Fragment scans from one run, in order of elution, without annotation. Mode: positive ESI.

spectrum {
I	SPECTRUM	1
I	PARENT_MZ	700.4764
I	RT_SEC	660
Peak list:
[228.1380, 4]
[229.1334, 3]
[246.1503, 4]
[256.1340, 5]
[274.1435, 10]
[302.1378, 5]
[303.1408, 5]
[317.1689, 3]
[320.1497, 23]
[321.1528, 5]
[416.2048, 6]
[528.3301, 15]
[529.3307, 7]
[588.3489, 6]
[589.3463, 5]
[640.4536, 16]
[641.4581, 5]
[700.4756, 100]
}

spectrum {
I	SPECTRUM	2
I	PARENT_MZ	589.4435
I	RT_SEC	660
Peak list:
[186.0854, 10]
[225.0771, 5]
[227.0920, 7]
[248.0525, 6]
[265.1343, 6]
[290.1069, 6]
[304.1212, 5]
[310.3181, 7]
[406.1781, 7]
[407.1971, 4]
[463.2984, 6]
[518.3069, 7]
[554.8387, 5]
[575.3146, 4]
[587.4036, 6]
[587.4928, 8]
[587.5520, 6]
[589.4437, 100]
}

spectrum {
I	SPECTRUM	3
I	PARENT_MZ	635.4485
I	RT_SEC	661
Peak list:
[297.0524, 3]
[335.7054, 4]
[348.1889, 4]
[391.1738, 5]
[409.1850, 5]
[411.1964, 7]
[412.2021, 3]
[505.3169, 3]
[521.3099, 7]
[522.3217, 11]
[523.3230, 13]
[524.3214, 6]
[525.3209, 3]
[614.4833, 4]
[633.3083, 4]
[633.4520, 90]
[633.6277, 5]
[635.4499, 100]
}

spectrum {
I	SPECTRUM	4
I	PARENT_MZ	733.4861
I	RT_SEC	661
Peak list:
[184.0706, 6]
[271.0780, 5]
[279.0835, 4]
[297.1003, 4]
[323.1148, 4]
[434.3013, 4]
[449.2098, 6]
[450.2168, 5]
[561.3386, 14]
[562.3412, 6]
[563.3524, 5]
[604.4565, 4]
[621.3559, 7]
[622.3645, 4]
[673.4643, 11]
[730.5234, 11]
[731.5269, 12]
[733.4846, 100]
}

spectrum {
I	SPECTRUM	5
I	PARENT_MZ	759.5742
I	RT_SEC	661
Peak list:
[184.0712, 17]
[226.1609, 7]
[272.1523, 5]
[300.1644, 6]
[333.1632, 6]
[337.1189, 5]
[346.1635, 10]
[364.1725, 7]
[420.2439, 11]
[423.1915, 5]
[535.3325, 10]
[592.3830, 5]
[647.4511, 28]
[648.4388, 9]
[701.4545, 4]
[755.4729, 5]
[756.4900, 6]
[759.5710, 100]
}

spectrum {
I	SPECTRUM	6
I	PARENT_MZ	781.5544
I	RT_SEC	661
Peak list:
[254.1528, 30]
[272.1610, 26]
[282.1488, 38]
[300.1609, 48]
[318.1712, 32]
[328.1535, 46]
[346.1650, 100]
[364.1724, 19]
[420.2429, 23]
[554.3438, 17]
[592.3856, 20]
[614.3662, 51]
[666.4670, 21]
[674.3831, 23]
[704.5079, 15]
[726.4903, 82]
[779.5648, 22]
[781.5630, 23]
}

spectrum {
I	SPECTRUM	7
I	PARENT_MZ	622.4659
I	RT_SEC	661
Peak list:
[177.1630, 7]
[219.1014, 6]
[272.1556, 8]
[321.1494, 6]
[334.2422, 8]
[340.3437, 5]
[457.1833, 9]
[591.5122, 6]
[619.4028, 15]
[619.4366, 12]
[619.4688, 14]
[620.1297, 8]
[620.4410, 19]
[622.4667, 100]
}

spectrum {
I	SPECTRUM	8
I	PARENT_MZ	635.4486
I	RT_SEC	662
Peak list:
[223.0582, 4]
[243.0705, 3]
[337.1063, 4]
[393.1846, 4]
[409.1869, 4]
[410.1847, 5]
[411.1991, 9]
[477.3623, 3]
[503.2881, 3]
[504.2955, 3]
[505.3103, 4]
[521.3041, 11]
[522.3087, 7]
[523.3237, 21]
[524.3207, 6]
[633.4420, 81]
[633.9290, 4]
[635.4465, 100]
}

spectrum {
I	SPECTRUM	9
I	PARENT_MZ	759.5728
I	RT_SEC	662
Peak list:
[163.0784, 6]
[184.0739, 8]
[221.1050, 4]
[254.1532, 4]
[300.1619, 4]
[302.1395, 5]
[380.2593, 5]
[420.2386, 10]
[535.3243, 15]
[539.3502, 4]
[592.3798, 4]
[647.4473, 27]
[648.4505, 15]
[700.4769, 5]
[756.5505, 5]
[757.5508, 8]
[757.6036, 6]
[759.5741, 100]
}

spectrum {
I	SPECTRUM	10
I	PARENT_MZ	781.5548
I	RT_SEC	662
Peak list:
[117.0893, 12]
[184.0705, 17]
[226.1849, 12]
[254.1501, 14]
[282.1493, 28]
[291.1563, 14]
[300.1590, 38]
[318.1696, 30]
[328.1540, 37]
[346.1635, 100]
[347.1652, 15]
[364.1751, 31]
[554.3424, 20]
[614.3694, 16]
[666.4673, 18]
[704.5019, 15]
[726.4889, 53]
[779.5667, 19]
}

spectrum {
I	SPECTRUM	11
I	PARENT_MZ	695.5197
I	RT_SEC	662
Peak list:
[228.1384, 16]
[246.1483, 19]
[256.1315, 46]
[274.1422, 39]
[284.1300, 14]
[292.1514, 32]
[302.1373, 34]
[320.1485, 100]
[376.2078, 18]
[394.2223, 20]
[416.2047, 18]
[506.3472, 30]
[507.3507, 25]
[528.3295, 54]
[588.3492, 24]
[640.4530, 52]
[692.5069, 24]
[693.4661, 15]
}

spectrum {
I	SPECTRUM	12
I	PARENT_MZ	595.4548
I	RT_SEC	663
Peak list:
[163.1097, 15]
[190.1226, 10]
[215.1396, 7]
[216.1001, 8]
[223.0663, 9]
[281.0508, 9]
[282.1276, 8]
[299.0623, 17]
[310.3137, 8]
[313.2014, 8]
[338.1953, 14]
[355.0738, 10]
[360.1775, 8]
[406.1898, 8]
[411.2782, 8]
[592.3809, 9]
[593.5911, 9]
[595.4531, 100]
}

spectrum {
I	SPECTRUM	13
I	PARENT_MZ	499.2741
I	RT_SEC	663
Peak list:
[97.0682, 6]
[109.0642, 19]
[110.0701, 8]
[116.0499, 6]
[121.1065, 6]
[135.0452, 9]
[153.0543, 21]
[155.0672, 10]
[181.0493, 100]
[182.0513, 12]
[199.0597, 32]
[200.0629, 11]
[255.1218, 72]
[256.1255, 6]
[400.3788, 7]
[455.3202, 8]
[474.3165, 6]
[499.2742, 65]
}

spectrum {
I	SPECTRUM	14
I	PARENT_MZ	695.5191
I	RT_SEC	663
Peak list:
[228.1386, 30]
[246.1484, 31]
[256.1323, 31]
[274.1423, 52]
[284.1277, 17]
[292.1546, 27]
[302.1389, 42]
[320.1488, 100]
[321.1510, 15]
[376.2108, 15]
[394.2211, 27]
[416.2013, 25]
[506.3463, 32]
[507.3518, 16]
[528.3282, 60]
[588.3502, 43]
[640.4561, 84]
[692.5129, 17]
}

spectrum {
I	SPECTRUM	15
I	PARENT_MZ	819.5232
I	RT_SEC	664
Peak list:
[181.0519, 11]
[184.0732, 35]
[323.1076, 15]
[323.1477, 13]
[324.1245, 10]
[519.3685, 13]
[587.3608, 14]
[644.4076, 9]
[645.4059, 8]
[647.3786, 18]
[699.4794, 11]
[759.4953, 21]
[760.5009, 12]
[761.5203, 12]
[816.5519, 37]
[816.6607, 9]
[817.5606, 34]
[819.5193, 100]
}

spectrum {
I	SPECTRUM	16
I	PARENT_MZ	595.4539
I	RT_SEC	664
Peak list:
[142.9433, 5]
[147.0721, 5]
[182.1535, 5]
[225.0393, 7]
[264.1310, 5]
[299.0604, 8]
[310.3081, 14]
[313.2051, 15]
[340.3601, 5]
[355.0715, 6]
[356.0768, 6]
[406.1899, 5]
[553.2236, 5]
[593.3139, 5]
[593.3994, 7]
[593.5133, 9]
[593.5947, 7]
[595.4517, 100]
}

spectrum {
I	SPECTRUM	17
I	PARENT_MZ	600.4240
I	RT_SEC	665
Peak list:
[177.0907, 100]
[193.1222, 17]
[225.0740, 33]
[264.1248, 18]
[295.1845, 19]
[337.2352, 29]
[338.1899, 17]
[376.1749, 18]
[411.2802, 23]
[441.3197, 23]
[455.3324, 61]
[456.3330, 17]
[463.2983, 20]
[490.3067, 25]
[491.3136, 21]
[519.3564, 21]
[598.4717, 15]
[600.4197, 86]
}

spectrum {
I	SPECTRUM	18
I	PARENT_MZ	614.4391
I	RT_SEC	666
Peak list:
[167.0694, 2]
[184.9827, 2]
[239.0519, 2]
[255.1171, 1]
[316.1144, 2]
[337.0987, 1]
[372.1729, 3]
[376.3339, 1]
[390.1871, 10]
[391.1887, 3]
[428.2463, 2]
[502.3118, 20]
[503.3166, 6]
[504.3248, 2]
[558.3773, 2]
[559.4906, 2]
[611.4684, 1]
[614.4385, 100]
}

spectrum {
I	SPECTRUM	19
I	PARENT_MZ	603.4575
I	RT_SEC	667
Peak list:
[135.0840, 4]
[177.0879, 19]
[193.1186, 8]
[225.0760, 13]
[295.1931, 4]
[321.1344, 5]
[337.1571, 4]
[367.2515, 12]
[455.3347, 7]
[463.3084, 6]
[490.3171, 8]
[519.3663, 4]
[545.8850, 4]
[546.3870, 5]
[600.4197, 6]
[601.4251, 10]
[601.4643, 11]
[603.4585, 100]
}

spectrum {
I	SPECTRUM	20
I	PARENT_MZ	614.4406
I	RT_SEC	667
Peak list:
[294.2780, 1]
[316.1141, 2]
[334.1263, 1]
[372.1781, 1]
[373.1751, 1]
[390.1896, 8]
[391.1895, 4]
[392.2032, 1]
[428.2412, 2]
[429.2437, 1]
[446.2543, 1]
[447.2614, 1]
[502.3142, 24]
[503.3185, 8]
[504.3203, 2]
[505.3382, 1]
[558.3710, 1]
[614.4403, 100]
}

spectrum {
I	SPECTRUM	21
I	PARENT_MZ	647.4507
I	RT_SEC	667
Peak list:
[233.1725, 1]
[253.0734, 1]
[254.0731, 1]
[297.0959, 1]
[311.0756, 2]
[405.1875, 2]
[406.1939, 1]
[423.1989, 7]
[424.2041, 2]
[425.2101, 1]
[517.3126, 1]
[518.3188, 1]
[535.3243, 19]
[536.3267, 6]
[537.3315, 2]
[644.4843, 1]
[645.5024, 1]
[647.4507, 100]
}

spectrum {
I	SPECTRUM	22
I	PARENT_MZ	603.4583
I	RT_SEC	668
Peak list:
[186.0879, 5]
[193.1177, 4]
[207.0603, 3]
[223.1233, 5]
[225.0719, 6]
[295.1826, 4]
[321.1308, 4]
[367.2433, 5]
[377.1946, 4]
[406.2169, 4]
[409.2980, 6]
[422.2706, 4]
[455.3254, 6]
[456.3325, 7]
[497.3951, 5]
[600.4589, 4]
[601.4536, 12]
[603.4574, 100]
}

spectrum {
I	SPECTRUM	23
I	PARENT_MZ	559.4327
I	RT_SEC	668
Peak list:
[119.0839, 10]
[333.1599, 5]
[419.2933, 7]
[556.5720, 10]
[557.4346, 12]
[557.4905, 15]
[557.5814, 8]
[559.4333, 100]
}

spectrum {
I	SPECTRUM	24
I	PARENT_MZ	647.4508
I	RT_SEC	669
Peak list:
[182.0461, 1]
[253.0670, 1]
[254.0722, 1]
[279.0767, 1]
[293.0635, 1]
[311.0722, 1]
[312.0764, 1]
[344.1928, 1]
[405.1867, 3]
[423.1995, 6]
[424.2029, 3]
[517.3102, 3]
[535.3254, 24]
[536.3276, 6]
[537.3313, 1]
[538.3401, 1]
[645.4821, 1]
[647.4511, 100]
}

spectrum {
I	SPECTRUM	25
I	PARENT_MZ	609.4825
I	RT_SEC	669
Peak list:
[121.0684, 10]
[150.0932, 12]
[174.1277, 16]
[177.1283, 12]
[202.1242, 14]
[203.1237, 10]
[204.1374, 61]
[248.1257, 9]
[276.1219, 48]
[294.1342, 51]
[350.1951, 59]
[351.2033, 14]
[390.1912, 44]
[406.2559, 13]
[446.2512, 13]
[502.3147, 100]
[592.4683, 11]
[607.4207, 12]
}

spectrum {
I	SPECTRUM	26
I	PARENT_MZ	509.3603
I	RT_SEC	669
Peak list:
[144.0798, 8]
[199.1783, 7]
[307.8075, 7]
[309.8206, 9]
[336.8025, 5]
[366.2733, 5]
[453.7846, 7]
[469.3045, 5]
[492.4296, 6]
[495.3926, 8]
[503.8136, 6]
[507.3375, 8]
[509.3610, 100]
}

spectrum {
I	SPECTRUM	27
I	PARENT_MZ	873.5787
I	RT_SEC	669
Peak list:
[291.7114, 9]
[333.8677, 8]
[367.1952, 9]
[390.1944, 9]
[433.2367, 14]
[461.2235, 8]
[461.3188, 10]
[619.4248, 10]
[642.3963, 11]
[761.4445, 8]
[791.5712, 14]
[792.5860, 9]
[793.5653, 10]
[813.5644, 29]
[814.5590, 14]
[869.5885, 10]
[870.5116, 8]
[873.5775, 100]
}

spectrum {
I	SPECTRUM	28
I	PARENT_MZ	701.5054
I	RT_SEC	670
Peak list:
[256.1324, 9]
[274.1429, 7]
[302.1375, 14]
[320.1517, 16]
[347.1893, 5]
[431.2523, 8]
[459.3194, 17]
[460.3126, 8]
[461.3152, 5]
[487.3152, 7]
[488.3010, 8]
[489.3115, 5]
[528.3344, 4]
[588.3546, 5]
[589.3796, 10]
[590.3821, 5]
[640.4509, 8]
[701.5056, 100]
}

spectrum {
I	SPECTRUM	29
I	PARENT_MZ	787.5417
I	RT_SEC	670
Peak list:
[184.0720, 8]
[297.0926, 7]
[300.1643, 15]
[305.1476, 7]
[318.1740, 7]
[346.1659, 13]
[379.2239, 7]
[502.2418, 6]
[545.3585, 10]
[593.4214, 16]
[603.5724, 6]
[615.3972, 8]
[675.4043, 9]
[705.5421, 11]
[707.5539, 7]
[727.5259, 22]
[728.5239, 15]
[787.5430, 100]
}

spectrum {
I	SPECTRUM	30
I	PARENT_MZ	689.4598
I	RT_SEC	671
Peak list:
[151.0713, 6]
[177.1157, 7]
[184.0737, 8]
[235.1310, 11]
[263.1284, 12]
[264.1348, 6]
[270.1268, 6]
[281.1376, 10]
[517.3010, 7]
[519.3033, 8]
[577.3470, 7]
[579.4146, 6]
[626.4343, 6]
[686.4634, 12]
[686.5771, 8]
[687.4478, 7]
[687.5354, 9]
[689.4592, 100]
}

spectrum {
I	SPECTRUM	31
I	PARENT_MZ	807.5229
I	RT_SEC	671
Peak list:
[184.0732, 12]
[217.1013, 12]
[247.0979, 13]
[263.0924, 12]
[284.1577, 10]
[287.0869, 11]
[293.1021, 21]
[311.1153, 26]
[351.1074, 13]
[477.3161, 12]
[633.3524, 17]
[689.4268, 13]
[693.3746, 14]
[745.4839, 14]
[747.5066, 16]
[803.5508, 15]
[805.5062, 70]
[807.5249, 100]
}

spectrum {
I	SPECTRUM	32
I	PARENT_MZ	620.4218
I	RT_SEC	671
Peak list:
[141.0923, 13]
[161.0578, 17]
[163.0750, 14]
[202.1335, 12]
[207.0736, 21]
[209.0824, 25]
[253.0722, 49]
[271.0799, 31]
[383.2111, 29]
[395.1572, 12]
[492.3252, 11]
[495.3392, 14]
[507.2938, 43]
[508.2857, 14]
[528.9695, 13]
[616.4434, 12]
[617.4479, 12]
[620.4230, 100]
}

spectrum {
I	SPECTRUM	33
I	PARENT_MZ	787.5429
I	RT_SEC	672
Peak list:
[184.0746, 11]
[300.1568, 10]
[301.1539, 4]
[305.1514, 4]
[346.1646, 13]
[379.2234, 8]
[435.2866, 5]
[441.2627, 4]
[497.3344, 5]
[509.3511, 4]
[545.3539, 6]
[593.4205, 8]
[675.4214, 8]
[706.5349, 10]
[727.5217, 24]
[728.5183, 10]
[783.5704, 4]
[787.5411, 100]
}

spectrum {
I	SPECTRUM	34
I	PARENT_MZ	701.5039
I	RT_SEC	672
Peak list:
[228.1363, 6]
[256.1308, 9]
[257.1385, 6]
[290.2524, 6]
[302.1353, 8]
[320.1477, 18]
[321.1525, 7]
[349.1931, 7]
[459.3262, 11]
[487.3223, 5]
[488.3014, 6]
[528.3428, 6]
[589.3833, 9]
[590.3822, 9]
[591.3864, 5]
[698.6060, 6]
[699.4576, 5]
[701.5059, 100]
}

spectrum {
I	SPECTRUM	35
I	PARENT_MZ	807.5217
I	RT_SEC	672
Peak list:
[184.0705, 40]
[219.1006, 12]
[241.0845, 11]
[247.0990, 11]
[291.0903, 17]
[293.1037, 41]
[305.1084, 10]
[311.1137, 21]
[337.1133, 10]
[389.1883, 11]
[389.2430, 10]
[407.2888, 12]
[745.4951, 14]
[746.4897, 17]
[747.4985, 21]
[804.5313, 11]
[805.5082, 58]
[807.5241, 100]
}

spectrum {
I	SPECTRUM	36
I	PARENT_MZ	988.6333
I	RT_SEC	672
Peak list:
[311.1182, 8]
[332.2416, 6]
[358.1948, 7]
[386.2002, 7]
[393.1575, 10]
[431.1940, 6]
[432.2013, 11]
[444.1945, 5]
[450.2070, 6]
[453.1776, 6]
[872.5418, 5]
[926.5959, 6]
[928.6078, 13]
[929.6125, 9]
[984.6553, 7]
[985.6239, 9]
[986.6178, 25]
[988.6320, 100]
}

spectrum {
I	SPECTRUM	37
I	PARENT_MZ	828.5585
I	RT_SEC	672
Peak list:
[130.1613, 7]
[279.0824, 7]
[300.1617, 8]
[429.1480, 7]
[432.1607, 6]
[517.3019, 8]
[544.2895, 8]
[646.5663, 6]
[647.6136, 10]
[656.4158, 19]
[657.4088, 11]
[716.4328, 9]
[768.5334, 18]
[769.5404, 13]
[770.5490, 6]
[825.5564, 7]
[825.6371, 11]
[828.5590, 100]
}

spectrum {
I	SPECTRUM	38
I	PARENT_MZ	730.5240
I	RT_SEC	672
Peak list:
[233.0796, 20]
[251.0909, 18]
[261.0728, 19]
[279.0856, 62]
[297.0923, 30]
[409.2220, 21]
[431.2061, 15]
[449.2170, 32]
[561.3391, 73]
[562.3479, 23]
[618.3936, 31]
[621.3633, 27]
[622.3492, 15]
[669.4261, 15]
[673.4633, 100]
[674.4667, 33]
[728.5147, 39]
[730.5205, 84]
}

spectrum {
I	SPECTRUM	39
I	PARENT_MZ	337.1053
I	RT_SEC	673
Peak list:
[110.1014, 8]
[221.1154, 6]
[224.1237, 7]
[256.2629, 9]
[293.1691, 5]
[321.3191, 6]
[322.3203, 8]
[335.1742, 9]
[335.2484, 8]
[335.3309, 35]
[337.1053, 100]
}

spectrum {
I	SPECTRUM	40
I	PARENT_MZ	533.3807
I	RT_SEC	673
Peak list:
[143.0180, 6]
[147.1164, 6]
[195.1347, 8]
[266.1821, 6]
[282.2771, 11]
[319.2412, 6]
[329.2141, 5]
[336.8036, 6]
[363.7807, 7]
[418.2914, 7]
[421.2446, 8]
[453.7994, 5]
[469.8073, 6]
[489.8027, 6]
[530.4128, 6]
[531.3287, 5]
[531.3977, 9]
[533.3799, 100]
}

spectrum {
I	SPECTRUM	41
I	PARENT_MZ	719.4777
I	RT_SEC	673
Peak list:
[150.0884, 10]
[247.0572, 9]
[265.0724, 8]
[283.0769, 8]
[334.1963, 8]
[372.2216, 10]
[394.2218, 8]
[495.2614, 7]
[506.3438, 21]
[519.3679, 9]
[546.3392, 9]
[607.3459, 7]
[636.4786, 13]
[658.4702, 23]
[659.4611, 9]
[663.4006, 7]
[717.5215, 10]
[719.4758, 100]
}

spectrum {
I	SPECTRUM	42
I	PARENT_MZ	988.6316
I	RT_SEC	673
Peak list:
[131.0919, 7]
[332.1981, 8]
[345.2427, 6]
[375.1390, 7]
[393.1588, 14]
[412.1720, 6]
[414.1892, 8]
[416.2033, 6]
[432.2018, 11]
[443.2452, 6]
[450.2119, 8]
[926.5687, 11]
[928.6095, 8]
[931.5654, 7]
[984.6484, 6]
[985.6273, 25]
[986.6263, 20]
[988.6274, 100]
}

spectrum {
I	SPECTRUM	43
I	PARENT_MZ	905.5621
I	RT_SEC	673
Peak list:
[151.0786, 9]
[303.1163, 12]
[305.1369, 8]
[314.1687, 7]
[331.1156, 15]
[349.1290, 30]
[350.1317, 17]
[377.1976, 8]
[405.1950, 9]
[406.1801, 8]
[407.1953, 7]
[845.5363, 12]
[846.5547, 13]
[901.6188, 11]
[902.5955, 54]
[902.6632, 12]
[903.5988, 24]
[905.5613, 100]
}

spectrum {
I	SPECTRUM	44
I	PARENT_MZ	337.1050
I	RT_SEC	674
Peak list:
[121.1109, 7]
[181.1581, 6]
[209.1908, 7]
[224.1240, 5]
[321.3167, 4]
[334.3148, 9]
[335.1262, 4]
[335.1783, 7]
[335.2193, 6]
[335.2577, 5]
[335.3308, 65]
[337.1031, 100]
}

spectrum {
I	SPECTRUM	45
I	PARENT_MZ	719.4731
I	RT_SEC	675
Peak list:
[184.0743, 6]
[219.0643, 4]
[221.0830, 4]
[265.0700, 4]
[335.2265, 6]
[348.1463, 8]
[434.2886, 4]
[438.2183, 4]
[495.2464, 4]
[502.3531, 6]
[524.3552, 4]
[607.3437, 19]
[608.3478, 12]
[609.3633, 4]
[658.4631, 7]
[716.5105, 7]
[717.5112, 9]
[719.4711, 100]
}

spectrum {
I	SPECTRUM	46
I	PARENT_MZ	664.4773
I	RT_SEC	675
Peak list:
[242.1157, 10]
[260.1283, 6]
[278.1415, 10]
[289.1219, 6]
[324.1426, 7]
[380.2047, 10]
[381.2057, 7]
[396.2207, 8]
[398.2171, 13]
[440.2274, 8]
[441.2315, 12]
[493.3231, 7]
[506.3458, 6]
[511.3393, 7]
[552.3505, 17]
[661.4754, 18]
[662.4907, 7]
[664.4781, 100]
}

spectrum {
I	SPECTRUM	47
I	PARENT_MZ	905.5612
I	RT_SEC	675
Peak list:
[239.1048, 8]
[303.1242, 11]
[309.1330, 9]
[321.1304, 9]
[324.1567, 7]
[349.1274, 22]
[370.1737, 7]
[406.1895, 9]
[791.4738, 7]
[842.5682, 18]
[843.5807, 15]
[845.5363, 11]
[846.5568, 11]
[847.5544, 10]
[901.5869, 8]
[902.5969, 100]
[903.5981, 47]
[905.5584, 97]
}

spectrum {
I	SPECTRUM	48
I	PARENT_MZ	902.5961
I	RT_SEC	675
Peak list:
[303.1204, 8]
[321.1345, 9]
[331.1190, 7]
[349.1273, 29]
[367.1326, 13]
[388.1727, 9]
[406.1865, 11]
[423.1949, 7]
[733.4083, 8]
[786.5150, 10]
[839.5685, 8]
[840.5735, 7]
[842.5732, 10]
[845.5363, 14]
[847.5435, 9]
[899.5980, 29]
[900.5884, 41]
[902.5963, 100]
}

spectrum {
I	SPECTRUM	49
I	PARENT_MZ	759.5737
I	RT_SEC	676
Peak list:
[154.0978, 6]
[181.0496, 4]
[184.0754, 8]
[311.2531, 5]
[350.2829, 6]
[394.3510, 5]
[405.1938, 8]
[535.3256, 11]
[617.4000, 5]
[644.4106, 5]
[647.4411, 18]
[648.4422, 6]
[649.4683, 5]
[650.4355, 4]
[699.4852, 4]
[756.5142, 10]
[757.5435, 41]
[759.5740, 100]
}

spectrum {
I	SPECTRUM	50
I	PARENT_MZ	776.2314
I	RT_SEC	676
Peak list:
[184.0727, 20]
[207.0352, 21]
[223.0628, 77]
[225.0439, 19]
[281.0490, 33]
[285.0094, 32]
[297.0807, 20]
[299.0628, 42]
[355.0681, 64]
[356.0724, 40]
[357.0639, 21]
[371.0996, 100]
[372.1009, 31]
[373.0941, 39]
[429.0913, 20]
[445.1222, 61]
[446.1205, 31]
[503.1092, 38]
}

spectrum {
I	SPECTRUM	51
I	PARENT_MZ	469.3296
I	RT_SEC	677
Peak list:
[153.0579, 3]
[157.0150, 3]
[317.3006, 3]
[329.1625, 3]
[466.4398, 2]
[467.2294, 5]
[467.3037, 3]
[467.3696, 15]
[469.3291, 100]
}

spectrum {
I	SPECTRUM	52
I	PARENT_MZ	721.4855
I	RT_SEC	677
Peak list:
[161.0606, 6]
[221.0788, 8]
[233.1227, 5]
[247.0628, 6]
[249.0798, 8]
[265.0731, 10]
[267.0861, 26]
[285.0947, 8]
[335.2176, 7]
[384.1435, 5]
[391.2717, 6]
[439.2243, 6]
[497.2271, 6]
[549.3328, 8]
[607.3457, 7]
[661.4601, 12]
[719.4686, 50]
[721.4870, 100]
}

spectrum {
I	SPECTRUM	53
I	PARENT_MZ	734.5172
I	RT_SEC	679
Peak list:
[104.1085, 6]
[164.1228, 10]
[165.1192, 6]
[184.0753, 8]
[302.1709, 6]
[348.1496, 7]
[349.1826, 10]
[404.2378, 6]
[415.2429, 7]
[437.2661, 9]
[492.3292, 15]
[493.3252, 6]
[521.3051, 7]
[622.3903, 8]
[731.4029, 12]
[732.4160, 7]
[732.5090, 8]
[734.5164, 100]
}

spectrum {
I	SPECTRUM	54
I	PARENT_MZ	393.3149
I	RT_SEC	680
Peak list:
[134.0954, 5]
[145.1051, 4]
[149.0226, 8]
[169.1028, 4]
[172.0929, 4]
[173.0921, 7]
[197.1341, 4]
[199.1142, 4]
[211.1446, 7]
[214.1317, 6]
[224.1541, 4]
[225.1544, 6]
[253.1587, 12]
[268.1841, 19]
[269.1857, 10]
[323.2617, 6]
[391.1905, 7]
[393.3142, 100]
}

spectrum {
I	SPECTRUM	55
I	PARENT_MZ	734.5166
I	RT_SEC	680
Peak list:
[163.0785, 13]
[163.1086, 7]
[164.1124, 6]
[184.0733, 6]
[231.1021, 5]
[239.0850, 11]
[253.0716, 5]
[312.1623, 6]
[348.1815, 9]
[379.1707, 7]
[383.2103, 7]
[409.1794, 5]
[493.3322, 5]
[565.3779, 8]
[569.3293, 8]
[622.4039, 13]
[732.9493, 7]
[734.5190, 100]
}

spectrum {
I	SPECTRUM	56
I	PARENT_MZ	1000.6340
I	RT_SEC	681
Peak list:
[337.1176, 8]
[352.1931, 10]
[362.1811, 12]
[370.2043, 15]
[398.2002, 13]
[399.1974, 8]
[416.2013, 9]
[417.1957, 8]
[444.1998, 16]
[445.2259, 9]
[880.5856, 10]
[940.6052, 11]
[941.6054, 12]
[942.6160, 12]
[943.6224, 12]
[997.7003, 12]
[998.6835, 9]
[1000.6312, 100]
}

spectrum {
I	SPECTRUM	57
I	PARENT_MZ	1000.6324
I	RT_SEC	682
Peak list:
[176.1089, 5]
[334.1770, 5]
[362.1670, 4]
[380.1854, 5]
[404.2092, 6]
[405.2123, 6]
[426.1883, 8]
[441.2591, 4]
[444.2005, 10]
[445.2099, 4]
[500.2552, 5]
[768.4641, 5]
[882.6365, 5]
[940.6036, 11]
[941.6143, 10]
[942.6287, 13]
[997.6537, 8]
[1000.6314, 100]
}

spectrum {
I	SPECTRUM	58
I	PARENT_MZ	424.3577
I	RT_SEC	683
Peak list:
[164.1125, 3]
[167.9989, 5]
[183.0943, 6]
[185.1127, 8]
[200.1100, 20]
[201.1181, 4]
[209.0142, 5]
[237.2310, 5]
[240.1375, 6]
[312.2301, 44]
[313.2344, 23]
[314.2508, 4]
[424.3573, 100]
}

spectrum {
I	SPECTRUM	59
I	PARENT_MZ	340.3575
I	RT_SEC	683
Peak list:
[144.1369, 3]
[155.9130, 3]
[212.1303, 3]
[240.2232, 2]
[266.1360, 3]
[292.8200, 3]
[297.3443, 3]
[334.1588, 4]
[338.1084, 8]
[338.2044, 3]
[338.2522, 2]
[338.3391, 7]
[340.3577, 100]
}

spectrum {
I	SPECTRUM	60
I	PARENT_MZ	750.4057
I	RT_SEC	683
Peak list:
[337.1100, 2]
[575.5302, 2]
[654.3381, 2]
[690.4730, 3]
[693.3584, 5]
[694.3610, 3]
[695.3466, 6]
[696.3489, 2]
[709.3802, 100]
[710.3848, 42]
[711.3786, 64]
[712.3834, 23]
[713.3920, 6]
[747.5154, 3]
[748.4614, 2]
[748.5338, 2]
[748.6731, 3]
[750.3964, 3]
}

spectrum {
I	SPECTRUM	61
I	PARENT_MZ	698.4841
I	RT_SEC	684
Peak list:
[146.1138, 16]
[175.1339, 10]
[183.2100, 15]
[317.1426, 15]
[320.1635, 10]
[351.2629, 16]
[355.2776, 19]
[487.3079, 20]
[589.3761, 12]
[633.4384, 24]
[635.4479, 15]
[695.4399, 25]
[695.4902, 14]
[695.5693, 16]
[696.0294, 11]
[696.4441, 33]
[696.4931, 23]
[698.4882, 100]
}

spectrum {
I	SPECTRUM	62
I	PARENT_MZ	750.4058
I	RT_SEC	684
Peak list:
[228.0907, 2]
[653.3220, 3]
[693.3489, 5]
[694.3497, 4]
[709.3798, 100]
[710.3818, 43]
[711.3809, 44]
[712.3809, 22]
[713.3819, 4]
[747.5200, 3]
[750.4006, 3]
}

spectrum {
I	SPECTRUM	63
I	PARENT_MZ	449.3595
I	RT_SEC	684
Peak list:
[124.0917, 4]
[141.1644, 6]
[149.0246, 18]
[150.0325, 5]
[163.1520, 6]
[427.8268, 6]
[447.2819, 6]
[447.3470, 10]
[449.3596, 100]
}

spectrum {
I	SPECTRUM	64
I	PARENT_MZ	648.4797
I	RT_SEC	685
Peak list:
[188.1072, 12]
[190.1226, 27]
[226.1211, 17]
[246.1262, 12]
[258.1600, 13]
[261.0847, 10]
[276.1621, 10]
[286.1394, 22]
[291.1142, 12]
[304.1630, 20]
[322.1661, 17]
[332.2195, 12]
[337.1012, 12]
[347.1696, 12]
[378.2298, 19]
[406.2221, 16]
[645.4790, 24]
[648.4831, 100]
}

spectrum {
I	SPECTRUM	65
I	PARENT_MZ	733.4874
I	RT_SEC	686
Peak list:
[189.0904, 3]
[207.1014, 4]
[217.0862, 4]
[233.0812, 3]
[235.0963, 6]
[251.0900, 3]
[261.0766, 4]
[279.0863, 24]
[297.0974, 9]
[561.3406, 11]
[562.3440, 4]
[618.3960, 3]
[621.3603, 8]
[673.4645, 13]
[674.4678, 7]
[730.5214, 6]
[731.5247, 4]
[733.4858, 100]
}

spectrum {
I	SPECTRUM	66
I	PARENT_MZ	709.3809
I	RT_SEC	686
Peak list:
[207.1017, 31]
[233.0790, 18]
[235.0973, 32]
[260.1280, 15]
[261.0717, 16]
[279.0854, 42]
[306.1367, 24]
[324.1411, 15]
[353.1634, 21]
[409.2288, 18]
[410.2220, 18]
[465.2890, 16]
[482.2745, 32]
[539.3527, 21]
[595.4080, 15]
[706.5203, 100]
[707.5278, 62]
[709.3725, 24]
}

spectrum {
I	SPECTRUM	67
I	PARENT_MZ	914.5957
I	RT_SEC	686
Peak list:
[314.1776, 5]
[332.1837, 7]
[344.1836, 5]
[354.1679, 7]
[372.1808, 7]
[373.1848, 5]
[378.1908, 8]
[382.1634, 5]
[400.1740, 7]
[418.1848, 11]
[419.1944, 7]
[794.5518, 6]
[802.4719, 5]
[854.5764, 19]
[855.5774, 12]
[856.5903, 8]
[911.6510, 6]
[914.5962, 100]
}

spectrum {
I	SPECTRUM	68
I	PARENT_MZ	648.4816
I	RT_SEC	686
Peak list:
[188.1086, 7]
[190.1239, 13]
[217.1242, 9]
[226.1218, 7]
[251.0988, 7]
[276.1622, 7]
[286.1429, 24]
[287.1490, 9]
[304.1557, 16]
[322.1637, 11]
[332.2269, 7]
[347.1764, 7]
[360.2189, 6]
[378.2260, 21]
[406.2225, 12]
[407.2259, 8]
[645.4872, 12]
[648.4798, 100]
}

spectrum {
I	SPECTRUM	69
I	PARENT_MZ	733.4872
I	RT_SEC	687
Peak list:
[207.1013, 6]
[217.0860, 3]
[233.0813, 5]
[235.0968, 7]
[251.0927, 5]
[261.0769, 7]
[279.0874, 32]
[280.0889, 5]
[297.0968, 6]
[561.3387, 15]
[562.3426, 4]
[618.4000, 4]
[621.3603, 8]
[673.4653, 19]
[674.4663, 8]
[730.5209, 8]
[731.5248, 6]
[733.4861, 100]
}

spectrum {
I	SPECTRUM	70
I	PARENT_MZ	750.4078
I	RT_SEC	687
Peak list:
[688.5095, 2]
[693.3492, 4]
[709.3809, 100]
[710.3822, 43]
[711.3800, 49]
[712.3813, 20]
[713.3843, 3]
[748.5341, 9]
}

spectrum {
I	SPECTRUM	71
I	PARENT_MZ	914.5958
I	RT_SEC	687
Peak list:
[298.1778, 6]
[314.1785, 6]
[354.1653, 5]
[360.1809, 11]
[372.1806, 5]
[378.1914, 11]
[390.1927, 4]
[400.1731, 5]
[418.1852, 11]
[420.1984, 4]
[742.4421, 4]
[804.4785, 4]
[854.5743, 11]
[855.5901, 7]
[856.5842, 12]
[911.6322, 11]
[912.6390, 4]
[914.5964, 100]
}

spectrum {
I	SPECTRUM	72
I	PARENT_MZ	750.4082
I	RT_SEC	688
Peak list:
[693.3475, 3]
[709.3819, 100]
[710.3849, 42]
[711.3807, 45]
[712.3832, 14]
[713.3826, 3]
[748.5326, 5]
}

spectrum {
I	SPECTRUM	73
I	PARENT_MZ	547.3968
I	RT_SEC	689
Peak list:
[167.1775, 17]
[266.2481, 18]
[289.2505, 15]
[296.2857, 10]
[298.3518, 12]
[313.1884, 13]
[435.2806, 24]
[477.4489, 16]
[485.8117, 22]
[544.4061, 14]
[544.5715, 13]
[545.4030, 58]
[545.4471, 17]
[547.3934, 100]
}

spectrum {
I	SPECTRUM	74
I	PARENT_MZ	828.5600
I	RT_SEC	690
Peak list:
[302.1763, 4]
[306.1680, 5]
[316.1510, 5]
[328.1515, 5]
[334.1644, 16]
[346.1665, 7]
[374.1577, 15]
[375.1638, 5]
[392.1737, 5]
[656.4148, 6]
[658.4303, 8]
[716.4308, 5]
[718.4553, 5]
[768.5385, 15]
[769.5377, 8]
[770.5519, 9]
[771.5515, 7]
[828.5599, 100]
}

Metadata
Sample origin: Tunicata
Mass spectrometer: Bruker Maxis qTOF
Preparation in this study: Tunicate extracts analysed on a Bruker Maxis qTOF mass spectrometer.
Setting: South Africa marine collection
Method: Bruker Maxis qTOF
Material: tunicate extract
Project: South African Tunicate Collection
